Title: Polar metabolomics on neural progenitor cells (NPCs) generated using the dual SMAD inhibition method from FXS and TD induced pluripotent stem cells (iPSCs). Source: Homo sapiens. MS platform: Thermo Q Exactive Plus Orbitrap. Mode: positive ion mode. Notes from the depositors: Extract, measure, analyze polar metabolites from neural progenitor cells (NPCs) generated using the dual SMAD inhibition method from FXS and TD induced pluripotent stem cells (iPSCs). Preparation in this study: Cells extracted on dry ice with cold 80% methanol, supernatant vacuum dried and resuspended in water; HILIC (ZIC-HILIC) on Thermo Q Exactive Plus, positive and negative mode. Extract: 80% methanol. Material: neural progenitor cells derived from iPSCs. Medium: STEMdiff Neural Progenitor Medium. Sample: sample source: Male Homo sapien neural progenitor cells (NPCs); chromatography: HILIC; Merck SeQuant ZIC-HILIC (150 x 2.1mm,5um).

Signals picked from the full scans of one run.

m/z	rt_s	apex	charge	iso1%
164.930	637	1.3e5	-	-
260.020	637	7.8e4	-	-
407.087	637	7.0e4	-	-
204.007	637	6.3e4	-	-
281.939	637	5.0e4	-	-
300.892	638	1.7e5	-	-
330.073	638	1.6e5	-	-
183.975	638	6.7e4	-	-
399.890	638	5.3e4	-	-
316.961	638	5.1e4	-	-
122.060	638	4.4e4	-	-
164.107	638	4.3e4	-	-
122.007	638	4.2e4	-	-
169.086	638	3.9e4	-	-
242.999	638	3.7e4	-	-
467.997	639	5.8e4	-	-
259.957	639	5.7e4	-	-
257.005	639	4.7e4	-	-
161.082	639	4.4e4	-	-
223.173	639	3.8e4	-	-
280.984	639	3.8e4	-	-
120.102	641	7.2e4	-	-
268.212	641	5.9e4	-	-
157.170	641	4.9e4	-	-
167.118	641	4.9e4	-	-
150.066	641	4.6e4	-	-
123.092	641	4.5e4	-	-
114.128	641	4.1e4	-	-
215.154	642	1.5e5	-	-
107.061	642	1.3e5	-	-
87.100	642	8.3e4	-	-
206.152	642	7.8e4	-	-
96.056	642	5.5e4	-	-
137.107	642	5.4e4	-	-
82.066	642	4.7e4	-	-
152.107	642	4.6e4	-	-
188.176	644	5.7e5	-	-
248.076	644	2.5e5	-	-
590.089	644	6.1e4	-	-
99.067	644	5.6e4	-	-
179.049	644	5.4e4	-	-
143.118	644	5.1e4	-	-
708.511	644	5.1e4	-	-
124.112	644	4.3e4	-	-
176.092	644	4.2e4	-	-
277.103	645	4.2e5	1	16
657.122	645	1.7e5	1	22
651.115	645	1.7e5	1	30
733.106	645	1.2e5	-	-
293.134	645	8.5e4	-	-
238.180	645	6.3e4	-	-
150.091	645	5.4e4	-	-
365.105	645	5.2e4	-	-
226.180	645	4.5e4	-	-
225.196	645	4.0e4	-	-
669.078	647	4.5e5	1	27
259.092	647	1.6e5	-	-
484.117	647	1.6e5	-	-
657.149	647	1.2e5	-	-
70.571	647	8.6e4	-	-
153.288	647	5.8e4	-	-
691.061	647	5.5e4	-	-
184.065	647	5.2e4	-	-
749.081	647	5.0e4	-	-
111.075	647	4.4e4	-	-
308.082	648	2.4e5	2	25
309.165	648	1.5e5	-	-
89.108	648	1.2e5	-	-
189.179	648	6.8e4	-	-
306.075	648	5.8e4	-	-
227.200	648	5.3e4	-	-
399.144	648	5.2e4	-	-
175.119	648	4.5e4	-	-
278.211	648	3.6e4	-	-
310.096	650	6.3e4	-	-
184.082	650	4.4e4	-	-
271.053	651	3.4e5	-	-
245.077	651	2.8e5	-	-
285.069	651	7.0e4	-	-
755.089	651	6.1e4	-	-
212.105	651	6.0e4	-	-
287.027	651	5.2e4	-	-
167.082	651	4.8e4	-	-
197.154	651	3.9e4	-	-
187.097	651	3.5e4	-	-
711.126	652	1.2e5	-	-
388.181	652	1.0e5	-	-
231.061	652	7.7e4	-	-
259.021	652	7.6e4	-	-
178.098	652	5.1e4	-	-
164.128	652	5.1e4	-	-
204.087	652	4.6e4	-	-
97.065	652	4.2e4	-	-
168.138	652	4.1e4	-	-
224.112	652	4.0e4	-	-
267.174	654	1.6e5	-	-
200.128	654	5.1e4	-	-
144.077	654	4.6e4	-	-
170.081	654	4.1e4	-	-
284.295	654	3.6e4	-	-
142.939	655	1.5e5	-	-
170.092	655	5.7e4	-	-
417.376	655	4.6e4	-	-
605.924	655	4.1e4	-	-
213.185	655	3.9e4	-	-
258.110	657	2.8e5	-	-
528.942	657	1.6e5	-	-
212.085	657	6.6e4	-	-
544.942	657	4.8e4	-	-
241.180	657	3.7e4	-	-
547.972	658	5.3e5	1	22
506.958	658	4.3e5	-	-
506.944	658	3.5e5	1	30
523.972	658	1.3e5	-	-
524.956	658	9.7e4	-	-
188.116	658	8.6e4	-	-
561.969	658	6.4e4	-	-
544.457	658	5.2e4	-	-
271.226	658	4.4e4	-	-
140.071	658	4.2e4	-	-
208.170	658	3.8e4	-	-
147.055	658	3.7e4	-	-
604.922	660	1.7e5	-	-
530.034	660	1.4e5	-	-
626.904	660	1.1e5	-	-
698.971	660	5.7e4	-	-
182.118	660	4.2e4	-	-
213.148	660	3.9e4	-	-
200.165	660	3.5e4	-	-
243.026	661	2.5e5	-	-
274.041	661	7.2e4	-	-
566.924	661	4.9e4	-	-
150.027	661	4.2e4	-	-
297.057	662	3.2e5	1	16
236.998	662	2.0e5	-	-
354.007	662	1.1e5	-	-
278.012	662	7.0e4	-	-
103.087	662	6.2e4	-	-
846.946	662	5.7e4	-	-
109.029	662	5.5e4	-	-
255.159	662	3.3e4	-	-
215.016	664	6.7e5	-	-
256.030	664	1.9e5	-	-
225.016	664	1.2e5	-	-
127.039	664	1.0e5	-	-
286.053	664	5.8e4	-	-
99.044	664	4.9e4	-	-
201.123	664	4.6e4	-	-
824.971	664	4.5e4	-	-
460.950	665	9.7e4	-	-
264.071	667	2.3e5	-	-
309.129	667	1.8e5	-	-
378.959	667	7.4e4	-	-
382.959	667	7.2e4	-	-
680.999	667	6.3e4	-	-
268.212	667	5.3e4	-	-
482.022	667	5.1e4	-	-
98.985	667	4.8e4	-	-
207.005	667	4.7e4	-	-
187.097	667	3.8e4	-	-
384.967	668	3.1e5	-	-
400.970	668	2.5e5	-	-
440.962	668	1.7e5	-	-
386.061	668	1.6e5	-	-
702.982	668	7.7e4	-	-
161.129	668	5.3e4	-	-
130.123	668	4.6e4	-	-
157.170	668	3.5e4	-	-
724.963	670	7.7e4	-	-
516.426	670	6.3e4	-	-
422.952	670	5.7e4	-	-
400.941	670	5.5e4	-	-
389.345	670	4.5e4	-	-
340.019	670	4.1e4	-	-
208.170	670	3.8e4	-	-
606.085	671	2.1e5	-	-
444.032	671	1.7e5	-	-
406.949	671	8.4e4	-	-
403.999	671	7.7e4	-	-
524.901	671	4.9e4	-	-
186.008	671	4.2e4	-	-
298.187	672	8.9e4	-	-
212.087	672	6.6e4	-	-
212.106	672	6.4e4	-	-
558.927	672	6.2e4	-	-
190.050	672	5.6e4	-	-
628.067	672	4.3e4	-	-
185.154	672	3.8e4	-	-
215.094	672	3.1e4	-	-
127.050	674	6.0e4	-	-
482.931	674	4.9e4	-	-
228.196	674	3.9e4	-	-
448.290	675	6.4e4	-	-
273.189	675	5.1e4	-	-
167.118	675	4.4e4	-	-
186.222	675	4.3e4	-	-
115.051	675	4.2e4	-	-
97.085	675	4.2e4	-	-
224.112	675	3.9e4	-	-
505.960	677	1.4e5	-	-
505.976	677	1.3e5	-	-
365.105	677	6.4e4	-	-
244.033	677	5.2e4	-	-
85.040	677	4.2e4	-	-
527.957	677	3.8e4	-	-
165.071	677	3.6e4	-	-
233.655	678	4.5e4	-	-
241.179	678	4.5e4	-	-
186.149	680	5.4e4	-	-
222.149	680	3.8e4	-	-
142.098	680	3.5e4	-	-
95.050	680	3.4e4	-	-
353.003	681	9.4e4	-	-
371.014	681	4.2e4	-	-
226.180	681	4.1e4	-	-
228.123	681	4.0e4	-	-
259.957	681	3.9e4	-	-
351.151	683	5.8e5	1	12
328.075	683	3.9e5	1	13
263.087	683	2.1e5	-	-
344.049	683	8.1e4	-	-
96.056	683	4.9e4	-	-
286.958	683	3.7e4	-	-
257.233	684	5.4e4	-	-
143.048	684	4.5e4	-	-
284.961	685	4.9e4	-	-
135.067	685	4.2e4	-	-
181.097	687	4.3e4	-	-
197.129	687	3.6e4	-	-
108.081	687	3.5e4	-	-
290.269	687	3.5e4	-	-
400.244	687	3.4e4	-	-
123.117	687	3.3e4	-	-
123.092	688	4.5e4	-	-
150.027	688	4.4e4	-	-
148.080	688	4.3e4	-	-
166.123	690	4.6e4	-	-
159.100	690	4.1e4	-	-
87.100	691	4.6e4	-	-
144.077	691	4.5e4	-	-
82.066	691	4.4e4	-	-
281.939	693	6.3e4	-	-
194.154	693	4.5e4	-	-
113.060	693	4.2e4	-	-
100.025	693	4.1e4	-	-
185.128	694	2.7e5	2	22
322.965	694	5.9e4	-	-
278.910	694	5.1e4	-	-
154.123	694	4.3e4	-	-
424.102	696	5.3e5	1	16
369.249	696	4.3e5	1	20
446.084	696	1.4e5	-	-
70.066	696	1.1e5	-	-
380.858	696	5.9e4	-	-
204.007	696	5.7e4	-	-
273.189	696	4.9e4	-	-
187.097	696	3.7e4	-	-
186.222	696	3.7e4	-	-
177.087	697	1.4e5	-	-
158.922	697	5.5e4	-	-
177.061	697	5.3e4	-	-
225.196	697	5.1e4	-	-
107.086	697	4.3e4	-	-
218.139	697	3.5e4	-	-
129.139	698	4.8e4	-	-
127.123	698	4.3e4	-	-
196.126	698	4.3e4	-	-
167.118	698	3.9e4	-	-
306.075	700	3.8e5	-	-
167.082	700	5.2e4	-	-
210.149	700	5.0e4	-	-
466.112	700	4.7e4	-	-
262.907	701	1.8e5	-	-
300.891	701	1.3e5	-	-
328.057	701	1.2e5	-	-
206.055	701	5.7e4	-	-
161.082	701	5.6e4	-	-
297.916	701	4.5e4	-	-
185.990	701	4.3e4	-	-
186.008	701	4.3e4	-	-
142.142	701	4.2e4	-	-
173.129	701	4.2e4	-	-
140.071	701	3.9e4	-	-
164.107	701	3.8e4	-	-
135.067	701	3.7e4	-	-
179.129	703	8.3e4	-	-
183.975	703	6.4e4	-	-
340.884	704	5.7e4	-	-
174.112	704	5.2e4	-	-
244.033	704	4.8e4	-	-
278.881	704	4.1e4	-	-
184.133	704	4.1e4	-	-
189.135	706	1.6e5	-	-
379.916	706	7.4e4	-	-
242.907	706	5.8e4	-	-
143.049	706	4.7e4	-	-
127.076	706	3.9e4	-	-
359.916	706	3.4e4	-	-
218.984	707	1.6e5	-	-
357.249	707	1.2e5	-	-
205.004	707	7.5e4	-	-
182.118	707	4.8e4	-	-
251.185	707	4.1e4	-	-
284.889	707	3.3e4	-	-
313.176	708	3.8e4	-	-
139.098	708	3.6e4	-	-
250.038	710	1.5e5	-	-
232.170	710	4.4e4	-	-
109.065	710	3.8e4	-	-
222.149	710	3.6e4	-	-
132.077	711	5.3e5	-	-
171.076	711	5.1e4	-	-
322.873	711	4.3e4	-	-
159.100	711	4.3e4	-	-
228.123	711	3.8e4	-	-
216.123	711	3.5e4	-	-
120.089	711	3.2e4	-	-
603.024	713	1.6e5	-	-
625.005	713	7.4e4	-	-
88.096	713	3.9e4	-	-
98.080	713	3.4e4	-	-
405.009	714	3.3e5	-	-
422.036	714	1.3e5	-	-
567.963	714	6.6e4	-	-
516.426	714	4.3e4	-	-
226.180	714	4.0e4	-	-
598.068	716	1.8e5	-	-
545.982	716	1.5e5	-	-
563.978	716	1.3e5	-	-
586.994	716	9.3e4	-	-
130.123	716	3.7e4	-	-
243.158	717	1.9e5	-	-
643.944	717	6.8e4	-	-
181.031	717	4.6e4	-	-
585.960	717	4.2e4	-	-
284.961	717	4.1e4	-	-
169.086	717	4.1e4	-	-
362.211	719	4.4e4	-	-
121.101	719	3.6e4	-	-
161.128	720	1.1e5	-	-
525.001	720	8.1e4	-	-
242.999	720	7.6e4	-	-
207.138	720	4.8e4	-	-
197.128	720	4.4e4	-	-
185.154	720	3.9e4	-	-
141.077	720	3.4e4	-	-
221.017	721	7.7e4	-	-
236.164	721	4.2e4	-	-
359.916	721	3.9e4	-	-
171.157	721	3.8e4	-	-
124.053	721	3.4e4	-	-
243.659	723	4.9e4	-	-
108.081	723	3.8e4	-	-
199.132	724	4.2e4	-	-
286.958	724	4.1e4	-	-
152.057	726	6.9e4	-	-
87.100	726	4.6e4	-	-
241.216	726	4.4e4	-	-
167.118	726	4.4e4	-	-
228.196	726	3.9e4	-	-
123.051	726	3.2e4	-	-
280.984	727	8.3e4	-	-
129.055	727	5.1e4	-	-
198.124	727	4.1e4	-	-
83.050	727	3.2e4	-	-
157.170	729	9.5e4	-	-
166.123	729	4.6e4	-	-
97.085	729	3.8e4	-	-
119.040	729	3.1e4	-	-
137.984	730	4.6e4	-	-
152.107	730	4.5e4	-	-
322.873	730	4.3e4	-	-
165.070	730	4.2e4	-	-
213.148	730	4.0e4	-	-
201.160	730	3.6e4	-	-
142.052	730	3.5e4	-	-
164.930	732	2.9e5	-	-
220.925	732	2.1e5	-	-
201.973	732	1.9e5	-	-
186.944	732	6.7e4	-	-
180.904	732	6.1e4	-	-
95.050	732	4.1e4	-	-
180.044	732	3.7e4	-	-
417.376	732	3.6e4	-	-
173.082	732	3.4e4	-	-
185.990	732	3.1e4	-	-
123.060	732	3.0e4	-	-
137.107	734	5.8e4	-	-
219.983	734	4.4e4	-	-
362.211	734	4.3e4	-	-
144.927	736	9.5e4	-	-
186.912	736	8.6e4	-	-
303.921	736	8.5e4	-	-
96.958	736	4.3e4	-	-
128.954	737	3.6e5	-	-
217.950	737	9.1e4	-	-
137.065	737	3.9e4	-	-
270.315	737	3.9e4	-	-
151.112	737	3.5e4	-	-
122.007	739	1.4e5	-	-
